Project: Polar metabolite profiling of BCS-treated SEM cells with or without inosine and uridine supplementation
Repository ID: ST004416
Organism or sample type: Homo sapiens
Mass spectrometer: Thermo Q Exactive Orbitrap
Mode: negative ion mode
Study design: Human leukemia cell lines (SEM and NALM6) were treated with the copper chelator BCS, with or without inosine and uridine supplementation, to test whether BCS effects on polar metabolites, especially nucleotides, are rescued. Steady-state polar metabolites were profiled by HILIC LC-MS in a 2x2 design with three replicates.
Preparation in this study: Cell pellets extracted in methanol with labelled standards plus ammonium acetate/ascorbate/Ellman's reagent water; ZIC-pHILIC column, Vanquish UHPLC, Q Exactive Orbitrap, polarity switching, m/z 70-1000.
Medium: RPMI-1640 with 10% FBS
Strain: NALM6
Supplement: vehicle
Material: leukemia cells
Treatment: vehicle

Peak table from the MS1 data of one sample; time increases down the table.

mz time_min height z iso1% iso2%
155.019 11.50 3.1e5 - - -
233.031 11.50 1.5e5 - - -
321.001 11.50 7.2e4 - - -
333.046 11.52 8.7e5 - - -
174.014 11.52 2.8e5 - - -
449.074 11.52 1.1e5 - - -
156.031 11.52 7.7e4 - - -
365.009 11.52 7.3e4 - - -
164.029 11.52 6.8e4 - - -
185.970 11.52 6.3e4 - - -
437.924 11.52 5.8e4 - - -
362.052 11.54 7.7e4 - - -
582.980 11.54 7.5e4 - - -
87.009 11.56 9.5e5 - - -
131.000 11.56 1.2e5 - - -
277.020 11.56 1.1e5 - - -
291.053 11.56 9.8e4 - - -
454.092 11.56 9.3e4 - - -
143.109 11.58 1.4e5 - - -
129.094 11.58 5.5e4 - - -
112.042 11.58 4.9e4 - - -
89.024 11.60 8.9e5 - - -
96.970 11.60 7.5e5 - - -
277.056 11.60 3.4e5 - - -
321.046 11.60 2.9e5 - - -
310.988 11.60 1.8e5 - - -
259.022 11.60 8.6e4 - - -
436.956 11.60 6.1e4 - - -
309.992 11.60 5.4e4 - - -
188.021 11.60 4.9e4 - - -
87.009 11.62 9.8e5 - - -
604.070 11.62 4.1e5 1 23 -
301.531 11.62 9.5e4 - - -
388.966 11.62 7.9e4 - - -
150.021 11.62 6.0e4 - - -
287.041 11.62 5.9e4 - - -
423.022 11.64 1.8e6 - - -
394.938 11.64 1.4e5 - - -
168.992 11.64 1.3e5 - - -
331.031 11.64 1.0e5 - - -
586.993 11.64 9.0e4 - - -
463.053 11.64 8.9e4 - - -
205.036 11.64 8.7e4 - - -
92.027 11.64 7.4e4 - - -
431.046 11.64 7.2e4 - - -
258.921 11.64 7.1e4 - - -
274.002 11.64 6.5e4 - - -
201.041 11.66 4.3e5 - - -
276.987 11.66 1.4e5 - - -
239.020 11.66 8.0e4 - - -
134.026 11.66 6.6e4 - - -
125.037 11.66 6.1e4 - - -
336.063 11.66 4.8e4 - - -
151.995 11.68 2.5e5 - - -
91.022 11.68 1.2e5 - - -
154.949 11.68 8.5e4 - - -
425.094 11.68 7.3e4 - - -
119.036 11.68 6.6e4 - - -
161.047 11.68 6.1e4 - - -
286.919 11.70 1.2e5 - - -
219.052 11.70 1.1e5 - - -
175.019 11.70 1.0e5 - - -
233.155 11.70 8.3e4 - - -
90.971 11.70 6.4e4 - - -
294.179 11.70 5.5e4 - - -
187.098 11.70 5.3e4 - - -
94.030 11.70 3.8e4 - - -
359.026 11.72 3.9e5 - - -
453.088 11.72 3.4e5 - - -
337.058 11.72 2.4e5 - - -
189.005 11.72 1.5e5 - - -
336.328 11.72 1.0e5 - - -
115.078 11.72 9.5e4 - - -
435.078 11.72 7.5e4 - - -
193.036 11.72 7.5e4 - - -
318.046 11.72 6.3e4 - - -
247.010 11.74 1.4e6 1 10 -
421.062 11.74 7.3e5 1 23 -
295.885 11.74 2.5e5 - - -
305.052 11.74 2.4e5 - - -
297.883 11.74 1.8e5 - - -
251.970 11.74 1.7e5 - - -
297.083 11.74 1.5e5 - - -
469.083 11.74 1.2e5 - - -
154.063 11.74 9.3e4 - - -
360.971 11.74 9.2e4 - - -
171.140 11.74 9.0e4 - - -
465.033 11.74 8.9e4 - - -
82.030 11.74 6.3e4 - - -
337.041 11.76 1.7e6 1 17 -
344.977 11.76 1.4e6 1 9 -
99.009 11.76 8.1e5 - - -
252.469 11.76 2.1e5 - - -
319.048 11.76 1.8e5 - - -
198.955 11.76 1.0e5 - - -
181.015 11.76 7.2e4 - - -
503.945 11.77 4.7e5 1 34 -
485.022 11.77 3.6e5 1 24 -
515.088 11.77 1.1e5 - - -
237.026 11.77 1.0e5 - - -
188.026 11.77 6.8e4 - - -
559.097 11.79 3.2e5 - - -
263.041 11.79 2.7e5 - - -
365.043 11.79 2.6e5 - - -
189.022 11.79 2.3e5 - - -
447.023 11.79 1.8e5 - - -
563.000 11.79 1.7e5 - - -
198.021 11.79 1.6e5 - - -
151.982 11.79 1.1e5 - - -
251.470 11.81 9.7e5 2 22 -
402.011 11.83 2.2e5 - - -
73.029 11.83 2.0e5 - - -
197.972 11.85 7.3e5 - - -
197.961 11.85 3.2e5 - - -
154.982 11.85 1.7e5 - - -
368.966 11.85 1.6e5 - - -
75.023 11.85 1.3e5 - - -
197.975 11.87 1.4e6 - - -
458.902 11.87 1.3e6 1 19 58
198.000 11.87 1.2e6 - - -
125.004 11.87 1.0e6 - - -
304.079 11.87 3.3e5 - - -
320.034 11.87 1.8e5 - - -
87.007 11.87 1.8e5 - - -
171.989 11.87 1.8e5 - - -
98.967 11.87 1.7e5 - - -
155.005 11.87 1.7e5 - - -
288.036 11.87 1.7e5 - - -
169.989 11.87 1.7e5 - - -
213.988 11.87 1.6e5 - - -
137.026 11.87 1.5e5 - - -
125.000 11.87 1.4e5 - - -
181.993 11.87 1.4e5 - - -
154.967 11.87 1.4e5 - - -
85.029 11.89 1.6e6 - - -
198.060 11.89 1.5e6 - - -
197.915 11.89 1.2e6 - - -
135.988 11.89 9.0e5 - - -
125.996 11.89 7.9e5 - - -
167.990 11.89 7.2e5 - - -
197.956 11.89 5.2e5 - - -
126.987 11.89 2.2e5 - - -
96.004 11.89 1.9e5 - - -
124.004 11.89 1.6e5 - - -
198.283 11.89 1.5e5 - - -
423.022 11.91 1.4e6 - - -
207.015 11.91 1.2e6 - - -
99.009 11.91 8.5e5 - - -
389.017 11.91 3.5e5 - - -
156.997 11.91 3.5e5 - - -
98.490 11.91 3.4e5 - - -
345.027 11.91 3.0e5 - - -
357.027 11.91 2.5e5 - - -
110.001 11.91 2.1e5 - - -
123.988 11.91 1.9e5 - - -
184.980 11.91 1.9e5 - - -
541.085 11.91 1.7e5 - - -
96.970 11.93 7.1e5 - - -
108.993 11.93 6.8e5 - - -
219.969 11.93 6.8e5 - - -
349.041 11.93 3.3e5 - - -
373.022 11.93 2.9e5 - - -
201.982 11.93 1.9e5 - - -
568.982 11.93 1.8e5 - - -
164.019 11.93 1.8e5 - - -
136.995 11.95 1.5e6 - - -
168.985 11.95 1.5e6 - - -
319.031 11.95 1.2e6 - - -
339.057 11.95 1.1e6 1 17 -
107.992 11.95 4.7e5 - - -
83.014 11.95 4.0e5 - - -
94.996 11.95 2.4e5 - - -
260.992 11.95 1.5e5 - - -
138.021 11.97 1.4e6 - - -
138.987 11.97 8.5e5 - - -
139.995 11.97 5.6e5 - - -
125.008 11.97 5.4e5 - - -
267.072 11.97 3.9e5 - - -
247.046 11.97 2.8e5 - - -
317.936 11.97 2.1e5 - - -
109.008 11.97 2.1e5 - - -
82.996 11.97 1.8e5 - - -
170.996 11.97 1.7e5 - - -
197.003 11.97 1.2e5 - - -
259.977 11.97 1.1e5 - - -
154.003 11.99 7.8e5 - - -
421.043 11.99 6.7e5 - - -
154.007 11.99 3.7e5 - - -
198.009 11.99 2.5e5 - - -
291.036 11.99 2.1e5 - - -
257.031 11.99 1.9e5 - - -
198.036 11.99 1.5e5 - - -
287.041 11.99 1.4e5 - - -
95.014 11.99 1.2e5 - - -
461.057 12.01 7.0e5 1 20 -
259.046 12.01 4.9e5 - - -
197.959 12.01 3.1e5 - - -
153.948 12.01 3.0e5 - - -
418.962 12.01 3.0e5 - - -
198.018 12.01 2.8e5 - - -
71.014 12.01 2.7e5 - - -
277.056 12.01 2.0e5 - - -
153.992 12.03 7.3e5 - - -
383.046 12.03 4.0e5 - - -
504.877 12.03 3.4e5 - - -
502.877 12.03 2.7e5 - - -
263.475 12.03 1.1e5 - - -
76.970 12.05 5.0e5 - - -
303.036 12.05 2.2e5 - - -
307.031 12.05 2.2e5 - - -
251.041 12.05 1.9e5 - - -
479.068 12.05 1.9e5 - - -
98.967 12.05 1.5e5 - - -
139.024 12.05 1.3e5 - - -
214.986 12.07 5.5e5 - - -
449.057 12.07 2.9e5 - - -
477.069 12.07 1.9e5 - - -
155.019 12.07 1.6e5 - - -
205.160 12.07 1.2e5 - - -
201.987 12.07 1.1e5 - - -
171.104 12.07 7.8e4 - - -
197.913 12.09 7.2e5 - - -
216.910 12.09 1.6e5 - - -
249.025 12.09 1.2e5 - - -
94.996 12.09 1.2e5 - - -
80.965 12.11 1.0e6 - - -
215.978 12.11 3.4e5 - - -
125.008 12.11 2.1e5 - - -
368.966 12.11 1.1e5 - - -
474.897 12.11 9.3e4 - - -
271.010 12.11 8.2e4 - - -
121.042 12.11 7.6e4 - - -
452.076 12.11 7.0e4 - - -
201.041 12.13 1.4e5 - - -
212.990 12.13 9.0e4 - - -
161.037 12.13 8.9e4 - - -
408.059 12.13 8.3e4 - - -
265.020 12.13 7.8e4 - - -
216.015 12.15 1.2e6 1 8 -
99.009 12.15 7.0e5 1 7 -
188.983 12.15 1.1e5 - - -
164.036 12.15 1.1e5 - - -
219.052 12.15 8.6e4 - - -
425.038 12.17 2.2e5 - - -
308.981 12.17 1.8e5 - - -
394.992 12.17 1.4e5 - - -
276.987 12.17 1.3e5 - - -
229.987 12.17 1.1e5 - - -
260.992 12.17 1.1e5 - - -
175.033 12.17 9.2e4 - - -
365.975 12.17 8.5e4 - - -
378.048 12.17 8.0e4 - - -
97.030 12.17 6.1e4 - - -
539.069 12.19 2.5e5 1 33 -
385.062 12.19 1.7e5 - - -
422.996 12.19 1.1e5 - - -
154.063 12.19 8.4e4 - - -
235.046 12.19 7.8e4 - - -
235.943 12.19 7.6e4 - - -
262.029 12.19 6.6e4 - - -
485.059 12.19 6.6e4 - - -
389.073 12.19 6.0e4 - - -
138.003 12.19 5.9e4 - - -
531.027 12.19 5.8e4 - - -
193.036 12.19 5.7e4 - - -
124.042 12.19 5.2e4 - - -
426.057 12.21 6.5e5 - - -
341.073 12.21 2.9e5 - - -
134.995 12.21 1.4e5 - - -
148.035 12.21 1.3e5 - - -
297.083 12.21 9.5e4 - - -
189.041 12.21 9.0e4 - - -
437.057 12.21 8.2e4 - - -
118.006 12.21 7.7e4 - - -
116.009 12.21 5.3e4 - - -
127.041 12.21 4.5e4 - - -
516.965 12.23 1.3e5 - - -
124.018 12.23 8.2e4 - - -
130.089 12.23 5.8e4 - - -
112.042 12.23 4.6e4 - - -
214.981 12.23 4.4e4 - - -
152.982 12.23 3.8e4 - - -
87.009 12.25 7.2e5 - - -
261.025 12.25 4.0e5 - - -
512.955 12.25 3.1e5 - - -
286.919 12.25 1.1e5 - - -
428.933 12.25 8.5e4 - - -
319.012 12.25 5.8e4 - - -
398.957 12.25 4.8e4 - - -
166.052 12.25 4.3e4 - - -
158.995 12.27 1.6e5 - - -
467.048 12.27 1.3e5 - - -
391.052 12.27 9.7e4 - - -
213.079 12.27 6.3e4 - - -
178.016 12.27 5.0e4 - - -
116.000 12.27 4.7e4 - - -
392.047 12.27 3.8e4 - - -
112.990 12.29 4.0e5 - - -
172.026 12.29 3.9e5 - - -
379.006 12.29 8.3e4 - - -
128.000 12.29 7.2e4 - - -
476.895 12.29 6.3e4 - - -
113.001 12.29 6.2e4 - - -
288.917 12.29 6.0e4 - - -
138.966 12.29 4.2e4 - - -
393.037 12.29 3.4e4 - - -
117.021 12.31 5.3e5 - - -
431.046 12.31 1.6e5 - - -
323.062 12.31 1.4e5 - - -
190.037 12.31 6.9e4 - - -
265.056 12.31 6.7e4 - - -
533.078 12.31 6.5e4 - - -
87.009 12.33 8.1e5 - - -
293.015 12.33 1.7e5 - - -
118.989 12.33 1.4e5 - - -
284.268 12.33 7.2e4 - - -
497.078 12.33 5.1e4 - - -
96.960 12.35 1.2e6 - - -
297.883 12.35 1.5e5 - - -
579.028 12.35 1.5e5 - - -
541.085 12.35 7.7e4 - - -
146.995 12.35 7.6e4 - - -
334.998 12.35 5.7e4 - - -
131.084 12.35 5.3e4 - - -
490.874 12.35 4.3e4 - - -
214.000 12.35 3.2e4 - - -
381.031 12.37 1.2e5 - - -
309.046 12.37 8.9e4 - - -
175.017 12.37 8.0e4 - - -
513.958 12.37 5.5e4 - - -
174.938 12.37 4.1e4 - - -
505.932 12.37 4.0e4 - - -
337.052 12.37 4.0e4 - - -
221.155 12.37 3.9e4 - - -
80.965 12.39 9.2e5 - - -
315.995 12.39 1.4e5 - - -
387.057 12.39 1.1e5 - - -
505.064 12.39 6.3e4 - - -
321.046 12.41 2.8e5 - - -
313.039 12.41 1.9e5 - - -
353.036 12.41 1.1e5 - - -
278.999 12.41 6.5e4 - - -
641.930 12.41 6.0e4 - - -
197.980 12.43 1.4e5 - - -
463.986 12.43 6.8e4 - - -
516.092 12.43 4.6e4 - - -
116.961 12.43 4.3e4 - - -
164.036 12.43 4.2e4 - - -
244.987 12.43 4.1e4 - - -
584.092 12.43 3.8e4 - - -
483.964 12.43 3.7e4 - - -
361.041 12.44 8.4e5 - - -
451.073 12.44 2.6e5 - - -
124.005 12.44 5.3e4 - - -
277.020 12.44 4.9e4 - - -
154.019 12.44 3.5e4 - - -
236.106 12.44 3.2e4 - - -
521.983 12.46 1.8e6 1 12 5
312.036 12.46 1.5e6 - - -
271.473 12.46 4.6e5 2 24 -
427.940 12.46 1.0e5 - - -
197.959 12.46 6.0e4 - - -
513.016 12.46 4.4e4 - - -
126.987 12.46 4.2e4 - - -
543.951 12.48 1.2e6 1 26 16
410.047 12.48 3.4e5 1 25 -
515.088 12.48 2.1e5 - - -
442.017 12.48 1.6e5 - - -
175.033 12.48 7.3e4 - - -
336.327 12.48 6.5e4 - - -
340.204 12.48 5.1e4 - - -
314.041 12.48 5.0e4 - - -
185.083 12.48 4.9e4 - - -
413.014 12.48 3.7e4 - - -
416.947 12.48 3.6e4 - - -
349.041 12.50 1.1e6 1 14 -
531.027 12.50 6.3e4 - - -
403.052 12.50 5.8e4 - - -
480.070 12.50 5.5e4 - - -
371.975 12.50 4.2e4 - - -
157.052 12.50 3.9e4 - - -
345.058 12.52 1.9e5 - - -
565.934 12.52 1.2e5 - - -
78.959 12.52 1.2e5 - - -
290.024 12.52 8.0e4 - - -
158.936 12.52 6.0e4 - - -
130.016 12.52 5.9e4 - - -
585.076 12.52 5.6e4 - - -
162.961 12.52 4.7e4 - - -
503.981 12.54 4.0e5 1 22 -
356.026 12.54 7.7e4 - - -
188.996 12.54 7.3e4 - - -
371.025 12.54 6.9e4 - - -
293.997 12.54 6.8e4 - - -
208.987 12.54 4.5e4 - - -
135.021 12.54 4.3e4 - - -
169.027 12.54 3.7e4 - - -
163.075 12.56 9.7e4 - - -
258.026 12.56 6.2e4 - - -
244.987 12.56 4.0e4 - - -
